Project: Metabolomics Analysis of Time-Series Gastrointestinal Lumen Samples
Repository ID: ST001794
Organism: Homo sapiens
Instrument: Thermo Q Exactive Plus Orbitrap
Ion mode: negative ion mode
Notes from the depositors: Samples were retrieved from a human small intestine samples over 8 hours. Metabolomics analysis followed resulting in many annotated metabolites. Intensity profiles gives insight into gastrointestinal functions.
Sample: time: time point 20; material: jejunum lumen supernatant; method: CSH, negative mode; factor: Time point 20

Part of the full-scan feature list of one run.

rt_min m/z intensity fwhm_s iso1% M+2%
9.98 374.8935 7.3e4 11 - -
9.99 143.1062 4.3e5 87 - -
10.00 137.0259 3.2e5 10 - -
10.00 256.9562 1.3e5 4 - -
10.00 551.0301 6.6e4 5 - -
10.00 163.1113 2.3e5 5 - -
10.00 141.0476 2.0e5 2 - -
10.00 359.1523 1.4e5 9 - -
10.00 119.0235 7.2e4 16 - -
10.00 211.9281 6.9e4 14 - -
10.01 522.9995 1.7e5 3 - -
10.02 284.9895 5.0e5 184 - -
10.02 282.2511 1.4e5 6 - -
10.03 398.9854 1.7e5 8 - -
10.03 316.9834 1.7e5 5 - -
10.03 469.2100 7.2e4 7 - -
10.03 445.3527 1.4e5 6 - -
10.03 198.9742 6.2e4 6 - -
10.05 705.5509 7.5e4 14 - -
10.05 154.9947 7.5e4 18 - -
10.05 212.9270 2.5e5 2 - -
10.05 211.2257 2.3e5 5 - -
10.05 116.9269 1.6e5 2 - -
10.05 227.2007 8.0e4 9 - -
10.06 194.9873 1.8e5 2 - -
10.06 414.9974 1.4e5 3 - -
10.06 404.8962 1.2e5 6 - -
10.06 158.9779 7.0e4 3 - -
10.07 336.9088 2.4e5 5 - -
10.07 409.2436 1.9e5 3 - -
10.07 508.9348 1.9e5 3 - -
10.07 370.2428 1.3e5 4 - -
10.07 620.4612 7.1e4 4 - -
10.07 328.9834 7.0e4 4 - -
10.07 262.0200 2.3e5 12 - -
10.07 486.8991 1.7e5 2 - -
10.07 374.8932 1.6e5 2 - -
10.07 300.9112 1.3e5 5 - -
10.07 300.1253 7.0e4 6 - -
10.08 508.9835 7.0e4 8 - -
10.09 344.9292 2.7e5 8 - -
10.09 286.1106 1.9e5 3 - -
10.09 314.9679 1.3e5 7 - -
10.09 337.2352 1.3e5 5 - -
10.09 159.9774 7.7e4 36 - -
10.09 272.0950 6.5e4 10 - -
10.09 157.0104 6.2e4 4 - -
10.09 619.4602 1.6e5 6 - -
10.10 404.9501 1.4e5 4 - -
10.10 297.1521 1.2e5 26 - -
10.10 212.1049 6.9e4 3 - -
10.10 495.0049 6.7e4 7 - -
10.11 181.0080 2.1e5 3 - -
10.11 379.2674 2.1e5 5 - -
10.11 480.9875 1.4e5 3 - -
10.11 270.9743 1.2e5 6 - -
10.11 166.9822 8.2e4 7 - -
10.12 139.0055 4.1e5 35 - -
10.12 322.9474 1.4e5 5 - -
10.12 500.9146 1.4e5 7 - -
10.12 394.2617 1.4e5 5 - -
10.12 445.3527 1.2e5 4 - -
10.13 292.8906 1.9e5 4 - -
10.13 274.9707 6.5e4 21 - -
10.14 405.3026 1.3e5 12 - -
10.14 365.2662 7.4e4 8 - -
10.14 129.0541 7.4e4 18 - -
10.14 240.1047 6.3e4 3 - -
10.14 118.0282 2.4e5 10 - -
10.15 141.0087 2.4e5 3 - -
10.15 213.0145 1.3e5 4 - -
10.15 430.9681 6.9e4 5 - -
10.16 280.9774 2.1e5 3 - -
10.16 212.0993 1.5e5 9 - -
10.16 213.0223 1.4e5 7 - -
10.16 370.2424 1.4e5 2 - -
10.16 278.9379 1.3e5 4 - -
10.16 277.0274 6.4e4 7 - -
10.17 396.9294 2.4e5 7 - -
10.17 404.8957 1.5e5 7 - -
10.17 341.1265 7.8e4 8 - -
10.17 233.1538 6.7e4 4 - -
10.17 231.9777 6.6e4 12 - -
10.18 212.0517 2.0e5 4 - -
10.19 142.0395 7.0e4 3 - -
10.19 468.9686 7.4e4 6 - -
10.20 256.2353 2.2e5 7 - -
10.20 138.0181 1.5e5 1 - -
10.20 396.9704 1.3e5 10 - -
10.20 352.9279 7.2e4 20 - -
10.21 269.2480 7.2e4 7 - -
10.22 141.0091 2.3e5 15 - -
10.22 146.0232 8.2e4 11 - -
10.22 429.0128 7.5e4 12 - -
10.22 495.0045 6.9e4 6 - -
10.22 212.0480 1.5e5 4 - -
10.22 450.3140 1.4e5 3 - -
10.22 705.5513 1.4e5 4 - -
10.22 470.2667 8.1e4 24 - -
10.22 157.0104 7.8e4 13 - -
10.22 445.3527 7.0e4 7 - -
10.23 135.0343 2.4e5 7 - -
10.23 426.9808 2.1e5 10 - -
10.23 128.0031 1.9e5 7 - -
10.23 156.9796 1.5e5 3 - -
10.23 933.7245 7.6e4 9 - -
10.23 211.9281 6.7e4 4 - -
10.24 115.9191 1.8e5 4 - -
10.24 272.0951 1.2e5 7 - -
10.25 334.9491 1.4e5 4 - -
10.25 262.9264 1.3e5 7 - -
10.25 465.3244 7.7e4 17 - -
10.25 166.9822 6.6e4 3 - -
10.25 420.3214 1.5e5 3 - -
10.25 434.9796 1.3e5 4 - -
10.25 300.1253 6.9e4 5 - -
10.26 212.0960 2.3e5 10 - -
10.26 384.9701 6.7e4 3 - -
10.27 212.1007 1.6e5 4 - -
10.27 277.0272 1.3e5 4 - -
10.27 331.0354 7.1e4 4 - -
10.27 141.0089 2.7e5 13 - -
10.27 551.0309 1.4e5 5 - -
10.27 119.0235 6.6e4 5 - -
10.29 213.0204 1.6e5 20 - -
10.29 215.0811 7.6e4 3 - -
10.29 140.9845 3.1e5 5 - -
10.29 137.0260 2.5e5 19 - -
10.29 240.1048 6.8e4 3 - -
10.30 394.2619 7.2e4 9 - -
10.31 141.0218 2.4e5 31 - -
10.31 427.0172 1.8e5 4 - -
10.31 186.1123 1.8e5 6 - -
10.31 266.9623 1.4e5 3 - -
10.31 414.9975 7.6e4 8 - -
10.32 412.9165 1.6e5 3 - -
10.32 292.9453 1.2e5 3 - -
10.32 448.9953 2.2e5 16 - -
10.32 495.0049 8.2e4 7 - -
10.32 138.0181 7.0e4 5 - -
10.34 212.1007 2.0e5 7 - -
10.34 262.9264 8.0e4 25 - -
10.34 234.9811 6.5e4 2 - -
10.35 284.2669 1.8e5 6 - -
10.35 334.1058 7.2e4 16 - -
10.35 511.0158 7.6e4 15 - -
10.36 224.0223 2.3e5 3 - -
10.36 508.3476 6.4e4 3 - -
10.36 213.0146 6.3e4 9 - -
10.37 537.0152 2.4e5 11 - -
10.37 141.0209 2.3e5 12 - -
10.37 356.2796 6.3e4 4 - -
10.37 373.0456 2.0e5 2 - -
10.37 154.9947 1.2e5 8 - -
10.38 135.0344 2.3e5 6 - -
10.39 199.1693 1.5e5 3 - -
10.39 382.9144 1.4e5 4 - -
10.39 414.9975 8.0e4 5 - -
10.39 300.1253 7.1e4 10 - -
10.40 213.0207 1.5e5 8 - -
10.40 480.9879 8.1e4 11 - -
10.40 468.9685 8.0e4 11 - -
10.40 129.0542 6.5e4 8 - -
10.41 212.0959 2.3e5 20 - -
10.41 212.0480 2.1e5 4 - -
10.41 269.0875 1.6e5 8 - -
10.41 192.9572 1.6e5 4 - -
10.41 374.8934 1.3e5 4 - -
10.41 226.0534 6.4e4 4 - -
10.42 240.9445 1.9e5 7 - -
10.42 414.8862 6.7e4 4 - -
10.43 126.0908 1.5e5 4 - -
10.43 227.2006 1.4e5 4 - -
10.44 140.9842 3.2e5 6 - -
10.44 138.0181 6.6e4 5 - -
10.45 212.0550 4.1e5 11 - -
10.45 135.0344 2.3e5 3 - -
10.45 365.2660 1.5e5 6 - -
10.45 286.9110 1.5e5 3 - -
10.45 143.0698 7.0e4 10 - -
10.45 215.0811 6.6e4 7 - -
10.46 274.9710 1.2e5 20 - -
10.46 382.0113 7.0e4 4 - -
10.47 486.8991 1.5e5 7 - -
10.47 892.6788 7.6e4 2 - -
10.47 233.9231 2.2e5 5 - -
10.47 212.0461 8.9e4 6 - -
10.47 160.9723 7.1e4 12 - -
10.47 466.9712 6.2e4 5 - -
10.48 305.0321 7.5e4 4 - -
10.48 176.9823 2.6e5 6 - -
10.48 141.0092 2.6e5 11 - -
10.48 394.2867 2.2e5 7 - -
10.48 226.0897 1.9e5 5 - -
10.48 383.1735 1.7e5 5 - -
10.48 470.2670 1.4e5 5 - -
10.48 867.6320 8.0e4 3 - -
10.49 135.0344 1.9e5 2 - -
10.49 239.0947 1.8e5 3 - -
10.49 379.2785 7.5e4 2 - -
10.49 245.0670 7.1e4 8 - -
10.50 405.3027 8.2e4 16 - -
10.51 218.9624 7.8e4 9 - -
10.51 396.9702 7.8e4 6 - -
10.51 325.1832 2.5e5 14 - -
10.51 270.9741 1.5e5 3 - -
10.52 114.9348 7.1e4 2 - -
10.53 358.9451 4.4e5 46 - -
10.53 141.0100 2.1e5 4 - -
10.53 274.1803 1.5e5 2 - -
10.53 235.9784 1.1e5 22 - -
10.53 500.9147 7.0e4 7 - -
10.54 141.0215 2.6e5 14 - -
10.54 220.9948 2.2e5 2 - -
10.54 215.0810 1.3e5 3 - -
10.54 370.2429 7.5e4 20 - -
10.54 359.0305 7.0e4 9 - -
10.54 891.6772 1.8e5 2 - -
10.54 129.0542 8.2e4 5 - -
10.54 194.9383 8.0e4 8 - -
10.54 225.1096 6.4e4 7 - -
10.55 352.9768 1.4e5 6 - -
10.55 158.9777 7.8e4 5 - -
10.55 334.9494 7.2e4 12 - -
10.55 269.2479 8.3e4 5 - -
10.55 417.3207 7.0e4 5 - -
10.55 408.9807 6.4e4 4 - -
10.56 212.0518 1.6e5 5 - -
10.56 213.0192 1.4e5 3 - -
10.56 511.0159 1.3e5 6 - -
10.56 220.0190 8.2e4 16 - -
10.57 212.0993 2.0e5 7 - -
10.57 300.1251 8.0e4 8 - -
10.57 480.9879 6.4e4 8 - -
10.58 213.1358 1.4e5 4 - -
10.58 379.2788 7.2e4 2 - -
10.59 219.0060 1.3e5 2 - -
10.59 125.0416 7.8e4 14 - -
10.59 302.0876 6.6e4 8 - -
10.59 173.1169 6.5e4 8 - -
10.60 434.9796 1.7e5 2 - -
10.60 456.0158 1.3e5 2 - -
10.60 286.9109 7.3e4 9 - -
10.61 213.0204 1.6e5 2 - -
10.61 508.9838 1.5e5 5 - -
10.63 166.9924 6.8e4 7 - -
10.63 820.6409 6.3e4 3 - -
10.63 933.7245 2.2e5 4 - -
10.63 297.1520 1.8e5 3 - -
10.63 394.2619 1.6e5 6 - -
10.63 892.6798 1.6e5 6 - -
10.63 215.0809 7.1e4 3 - -
10.63 116.0239 6.9e4 4 - -
10.63 304.2112 6.8e4 3 - -
10.64 455.0486 8.4e4 6 - -
10.64 620.4628 6.3e4 4 - -
10.65 212.1346 5.8e5 3 - -
10.65 511.0158 1.3e5 4 - -
10.65 231.9777 1.3e5 7 - -
10.65 300.9111 8.5e4 12 - -
10.66 211.2264 2.7e5 2 - -
10.66 186.1123 1.9e5 2 - -
10.66 286.1107 1.9e5 5 - -
10.66 359.1524 1.5e5 3 - -
10.66 236.9704 5.1e5 224 - -
10.66 256.9560 2.0e5 2 - -
10.66 220.0190 7.0e4 15 - -
10.66 142.0219 6.9e4 6 - -
10.67 139.0055 4.1e5 10 - -
10.67 379.2677 2.3e5 9 - -
10.67 332.9944 1.8e5 4 - -
10.67 482.3320 1.5e5 4 - -
10.67 157.0105 8.7e4 13 - -
10.67 522.9510 7.4e4 13 - -
10.67 294.1786 6.5e4 4 - -
10.67 341.1264 6.2e4 6 - -
10.68 403.3056 8.0e4 5 - -
10.68 441.0332 6.4e4 3 - -
10.69 141.0089 2.9e5 9 - -
10.69 331.0357 7.4e4 12 - -
10.69 129.0541 6.8e4 6 - -
10.69 577.4133 1.6e5 6 - -
10.69 469.0636 7.7e4 2 - -
10.70 141.0473 3.0e5 6 - -
10.70 394.2863 1.7e5 2 - -
10.70 365.2660 1.3e5 2 - -
10.70 246.9801 1.2e5 38 - -
10.70 508.8810 8.2e4 7 - -
10.70 412.9656 7.6e4 6 - -
10.70 277.0273 7.2e4 19 - -
10.71 140.9841 3.5e5 9 - -
10.71 248.9960 1.6e5 7 - -
10.71 154.9947 1.3e5 14 - -
10.71 213.0147 8.6e4 4 - -
10.71 480.9880 7.6e4 15 - -
10.72 156.9425 1.3e5 6 - -
10.72 522.9511 1.1e5 5 - -
10.72 414.8860 7.1e4 19 - -
10.72 374.8934 6.5e4 18 - -
10.73 141.0455 3.5e5 35 - -
10.73 214.0650 1.3e5 3 - -
10.74 213.1353 1.7e5 3 - -
10.74 266.9622 1.5e5 9 - -
10.74 188.9703 8.0e4 9 - -
10.74 332.2693 6.4e4 4 - -
10.74 118.0282 2.2e5 4 - -
10.74 445.2205 2.1e5 3 - -
10.74 278.9380 1.5e5 15 - -
10.74 292.0099 1.5e5 2 - -
10.74 316.9767 1.1e5 4 - -
10.74 478.9322 6.9e4 2 - -
10.75 141.0090 3.0e5 16 - -
10.75 286.9110 1.4e5 3 - -
10.76 212.9260 2.7e5 3 - -
10.76 404.9503 1.7e5 5 - -
10.76 391.4304 7.6e4 9 - -
10.76 429.0129 7.5e4 6 - -
10.76 605.0029 7.0e4 4 - -
10.76 777.5906 6.5e4 5 - -
10.76 194.9384 6.4e4 5 - -
10.76 422.9967 6.4e4 3 - -
10.77 439.2824 1.7e5 7 - -
10.77 445.3527 1.5e5 8 - -
10.77 396.9703 8.4e4 16 - -
10.77 138.0181 8.2e4 3 - -
10.77 274.9707 8.6e4 18 - -
10.78 272.0952 1.4e5 13 - -
10.78 227.2006 7.5e4 7 - -
10.78 356.2796 7.3e4 6 - -
10.78 240.1048 6.5e4 4 - -
10.79 212.0550 3.4e5 12 - -
10.79 494.9196 1.5e5 3 - -
10.79 508.3485 8.2e4 3 - -
10.79 174.9910 8.1e4 8 - -
10.79 215.0810 6.4e4 3 - -
10.80 121.0279 1.8e5 5 - -
10.80 300.9112 1.3e5 4 - -
10.80 320.9702 7.5e4 2 - -
10.80 308.9510 7.0e4 6 - -
10.80 166.9823 6.7e4 8 - -
10.80 139.0054 3.6e5 4 - -
10.80 118.9679 2.3e5 7 - -
10.80 316.9837 2.0e5 2 - -
10.80 300.1255 1.4e5 7 - -
10.80 234.9811 9.5e4 5 - -
10.80 403.3053 8.2e4 4 - -
10.80 511.0156 7.8e4 2 - -
10.80 455.2490 7.5e4 20 - -
10.81 277.0274 1.4e5 13 - -
10.81 370.8674 7.7e4 9 - -
10.81 292.9452 7.2e4 3 - -
10.82 140.9791 6.3e4 4 - -
10.82 140.9857 3.4e5 9 - -
10.82 224.0222 2.3e5 2 - -
10.82 416.9523 6.9e4 7 - -
10.84 141.0238 1.4e5 6 - -
10.84 213.0145 7.6e4 15 - -
10.84 254.9600 6.1e5 193 - -
10.84 262.9754 1.5e5 9 - -
10.84 316.9768 1.2e5 3 - -
10.84 142.0219 7.8e4 5 - -
10.85 157.0104 1.3e5 7 - -
10.85 227.2006 1.2e5 6 - -
10.85 468.9685 1.2e5 12 - -
10.85 500.9150 7.4e4 7 - -
10.85 564.9869 6.5e4 3 - -
10.86 508.9837 1.4e5 13 - -
10.86 215.0805 6.7e4 6 - -
10.87 212.0516 2.6e5 8 - -
10.87 212.0993 2.4e5 9 - -
10.88 141.0093 2.3e5 6 - -
10.88 225.1094 7.7e4 5 - -
10.89 210.9306 8.0e4 6 - -
10.89 156.9425 7.1e4 6 - -
10.90 455.0485 1.4e5 4 - -
10.90 235.9784 1.0e5 11 - -
10.91 137.0260 2.9e5 14 - -
10.91 115.9191 1.8e5 5 - -
10.91 365.2661 1.6e5 3 - -
10.91 468.9685 1.4e5 3 - -
10.91 300.1252 6.3e4 3 - -
10.92 292.8906 1.9e5 5 - -
10.92 404.9504 1.4e5 2 - -
10.92 138.0180 1.4e5 5 - -
10.92 486.8988 8.3e4 27 - -
10.92 332.2692 6.8e4 3 - -
10.92 316.9768 6.8e4 5 - -
10.93 465.3248 2.1e5 3 - -
10.93 445.2200 1.8e5 3 - -
10.93 405.3026 1.6e5 3 - -
10.93 188.9703 1.5e5 5 - -
10.93 305.0322 8.4e4 3 - -
10.93 404.8964 8.3e4 10 - -
10.93 270.9744 8.0e4 3 - -
10.93 530.9978 8.0e4 7 - -
10.93 125.0416 7.2e4 9 - -
10.94 135.0344 3.0e5 12 - -
10.94 891.6764 2.1e5 3 76 -
10.94 212.9261 2.1e5 4 - -
10.94 211.2271 1.8e5 3 - -
